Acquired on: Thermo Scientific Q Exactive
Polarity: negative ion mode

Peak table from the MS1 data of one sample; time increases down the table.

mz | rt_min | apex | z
131.014 | 2.06 | 1.1e5 | -
126.905 | 2.06 | 9.4e4 | -
161.842 | 2.06 | 6.0e4 | -
231.077 | 2.06 | 4.7e4 | -
177.860 | 2.06 | 3.8e4 | -
227.023 | 2.06 | 3.7e4 | -
174.861 | 2.06 | 3.6e4 | -
136.893 | 2.06 | 3.6e4 | -
156.866 | 2.06 | 3.2e4 | -
127.874 | 2.06 | 2.8e4 | -
155.911 | 2.07 | 3.4e5 | 1
127.897 | 2.07 | 1.7e5 | -
218.993 | 2.07 | 5.0e4 | -
217.997 | 2.07 | 3.8e4 | -
203.023 | 2.08 | 3.5e4 | -
156.998 | 2.08 | 2.8e4 | -
138.860 | 2.09 | 5.3e4 | -
141.071 | 2.10 | 1.5e5 | -
119.017 | 2.10 | 1.1e5 | -
216.981 | 2.10 | 4.8e4 | -
146.966 | 2.10 | 4.8e4 | -
178.859 | 2.10 | 4.2e4 | -
121.072 | 2.10 | 3.3e4 | -
130.889 | 2.11 | 1.1e5 | -
120.987 | 2.11 | 3.4e4 | -
165.078 | 2.11 | 3.0e4 | -
71.014 | 2.12 | 1.3e5 | -
200.961 | 2.12 | 5.1e4 | -
219.027 | 2.12 | 4.9e4 | -
178.051 | 2.14 | 1.9e5 | 1
140.963 | 2.14 | 1.2e5 | -
141.070 | 2.15 | 9.1e4 | -
179.038 | 2.16 | 1.1e5 | -
464.301 | 2.16 | 3.0e4 | -
194.956 | 2.17 | 4.2e4 | -
208.991 | 2.23 | 5.7e4 | -
252.001 | 2.23 | 3.3e4 | -
164.984 | 2.25 | 8.0e4 | -
92.899 | 2.25 | 2.9e4 | -
166.018 | 2.26 | 4.3e4 | -
252.998 | 2.26 | 3.5e4 | -
173.004 | 2.28 | 4.6e4 | -
146.028 | 2.31 | 6.2e4 | -
110.899 | 2.31 | 6.0e4 | -
163.988 | 2.32 | 4.2e4 | -
99.009 | 2.37 | 9.4e4 | -
286.968 | 2.38 | 3.8e4 | -
148.864 | 2.41 | 3.1e4 | -
242.961 | 2.42 | 4.0e4 | -
235.006 | 2.42 | 3.8e4 | -
70.965 | 2.42 | 3.3e4 | -
72.963 | 2.42 | 2.8e4 | -
303.980 | 2.45 | 1.2e5 | -
116.004 | 2.45 | 1.0e5 | -
110.917 | 2.45 | 5.1e4 | -
169.007 | 2.45 | 3.8e4 | -
407.989 | 2.45 | 3.6e4 | -
436.488 | 2.45 | 3.0e4 | -
329.483 | 2.46 | 2.7e5 | -
125.946 | 2.46 | 2.7e5 | -
248.979 | 2.46 | 1.6e5 | -
301.983 | 2.46 | 1.5e5 | -
462.989 | 2.46 | 1.3e5 | 1
356.983 | 2.46 | 1.3e5 | -
331.480 | 2.46 | 1.2e5 | -
354.986 | 2.46 | 1.2e5 | -
327.486 | 2.46 | 1.1e5 | -
355.984 | 2.46 | 1.1e5 | -
460.992 | 2.46 | 9.2e4 | 1
357.982 | 2.46 | 6.3e4 | -
299.986 | 2.46 | 5.7e4 | -
332.478 | 2.46 | 5.3e4 | -
409.986 | 2.46 | 5.1e4 | -
305.977 | 2.46 | 5.1e4 | -
353.987 | 2.46 | 4.9e4 | -
237.003 | 2.46 | 4.1e4 | -
466.983 | 2.46 | 3.7e4 | -
498.990 | 2.46 | 3.7e4 | -
499.656 | 2.46 | 3.5e4 | -
366.250 | 2.46 | 3.3e4 | -
202.929 | 2.46 | 3.3e4 | -
490.489 | 2.46 | 3.2e4 | -
252.974 | 2.46 | 3.1e4 | -
285.972 | 2.46 | 2.8e4 | -
123.949 | 2.47 | 2.6e5 | -
328.484 | 2.47 | 2.1e5 | -
330.481 | 2.47 | 2.0e5 | -
199.970 | 2.47 | 1.8e5 | -
108.920 | 2.47 | 1.6e5 | -
250.976 | 2.47 | 1.1e5 | -
246.982 | 2.47 | 8.9e4 | -
127.944 | 2.47 | 8.6e4 | -
94.991 | 2.47 | 7.4e4 | -
200.931 | 2.47 | 6.2e4 | -
183.999 | 2.47 | 5.2e4 | -
178.950 | 2.47 | 5.0e4 | -
224.007 | 2.47 | 4.9e4 | -
498.324 | 2.47 | 4.5e4 | -
358.980 | 2.47 | 4.2e4 | -
222.010 | 2.47 | 4.1e4 | -
171.004 | 2.47 | 4.0e4 | -
489.491 | 2.47 | 4.0e4 | -
497.659 | 2.47 | 3.6e4 | -
515.992 | 2.47 | 3.5e4 | 1
500.322 | 2.47 | 3.4e4 | -
383.485 | 2.47 | 3.2e4 | -
491.488 | 2.47 | 2.9e4 | -
382.486 | 2.47 | 2.9e4 | -
74.940 | 2.48 | 3.3e5 | -
106.923 | 2.48 | 1.5e5 | -
91.967 | 2.48 | 1.0e5 | -
182.002 | 2.48 | 6.3e4 | -
411.983 | 2.48 | 3.1e4 | -
96.988 | 2.48 | 3.0e4 | -
92.900 | 2.48 | 3.0e4 | -
176.952 | 2.50 | 3.7e4 | -
144.870 | 2.51 | 1.0e5 | -
146.867 | 2.51 | 9.7e4 | -
118.001 | 2.52 | 7.2e4 | -
168.914 | 2.52 | 5.5e4 | -
198.934 | 2.52 | 4.4e4 | -
278.938 | 2.52 | 3.3e4 | -
96.922 | 2.53 | 2.4e5 | -
108.902 | 2.54 | 8.4e4 | -
130.957 | 2.55 | 1.2e5 | -
152.002 | 2.55 | 5.7e4 | -
173.004 | 2.55 | 4.1e4 | -
162.023 | 2.55 | 3.8e4 | -
170.911 | 2.55 | 3.5e4 | -
108.030 | 2.55 | 2.9e4 | -
192.959 | 2.56 | 1.4e5 | -
112.988 | 2.56 | 6.9e4 | -
132.954 | 2.56 | 5.2e4 | -
207.994 | 2.56 | 5.0e4 | -
128.892 | 2.57 | 1.1e5 | -
176.961 | 2.57 | 9.5e4 | -
190.037 | 2.57 | 8.1e4 | -
218.965 | 2.57 | 6.5e4 | -
200.961 | 2.57 | 4.7e4 | -
176.981 | 2.57 | 3.9e4 | -
159.939 | 2.57 | 3.4e4 | -
174.964 | 2.58 | 2.7e5 | -
150.056 | 2.58 | 1.5e5 | -
149.024 | 2.58 | 1.4e5 | -
160.935 | 2.58 | 1.4e5 | -
216.981 | 2.58 | 1.3e5 | -
131.014 | 2.58 | 1.0e5 | -
130.017 | 2.58 | 8.5e4 | -
173.968 | 2.58 | 6.9e4 | -
148.028 | 2.58 | 5.8e4 | -
218.031 | 2.58 | 5.8e4 | -
255.822 | 2.58 | 5.2e4 | -
219.027 | 2.58 | 5.1e4 | -
302.066 | 2.58 | 4.1e4 | -
217.997 | 2.58 | 3.7e4 | -
126.905 | 2.59 | 1.8e5 | -
198.954 | 2.59 | 1.5e5 | -
252.941 | 2.59 | 8.8e4 | -
132.946 | 2.59 | 6.4e4 | -
257.819 | 2.59 | 5.1e4 | -
218.993 | 2.59 | 4.9e4 | -
279.039 | 2.59 | 4.7e4 | -
197.958 | 2.59 | 3.7e4 | -
618.176 | 2.59 | 3.2e4 | -
94.965 | 2.60 | 1.9e5 | -
164.838 | 2.60 | 1.6e5 | -
195.087 | 2.60 | 4.8e4 | -
223.029 | 2.61 | 2.6e5 | -
225.026 | 2.61 | 2.6e5 | -
159.905 | 2.61 | 1.1e5 | -
83.049 | 2.61 | 7.6e4 | -
204.043 | 2.61 | 7.3e4 | -
168.832 | 2.61 | 7.1e4 | -
258.055 | 2.61 | 4.0e4 | -
138.056 | 2.61 | 3.8e4 | -
319.056 | 2.61 | 3.6e4 | -
165.981 | 2.61 | 2.9e4 | -
280.076 | 2.62 | 9.3e4 | -
186.925 | 2.62 | 8.1e4 | -
79.957 | 2.62 | 8.1e4 | -
152.884 | 2.62 | 7.6e4 | -
122.976 | 2.62 | 6.4e4 | -
189.034 | 2.62 | 5.6e4 | -
169.070 | 2.62 | 5.3e4 | -
97.965 | 2.62 | 4.9e4 | -
111.947 | 2.62 | 4.5e4 | -
84.022 | 2.62 | 3.8e4 | -
138.890 | 2.62 | 3.6e4 | -
317.059 | 2.62 | 3.4e4 | -
261.055 | 2.62 | 3.4e4 | -
322.077 | 2.62 | 3.1e4 | -
246.913 | 2.62 | 3.0e4 | -
279.233 | 2.62 | 2.8e4 | -
169.833 | 2.63 | 3.0e5 | -
140.964 | 2.63 | 2.6e5 | -
173.009 | 2.63 | 2.6e5 | -
244.100 | 2.63 | 2.3e5 | -
158.847 | 2.63 | 1.9e5 | -
132.900 | 2.63 | 1.9e5 | -
179.038 | 2.63 | 1.6e5 | -
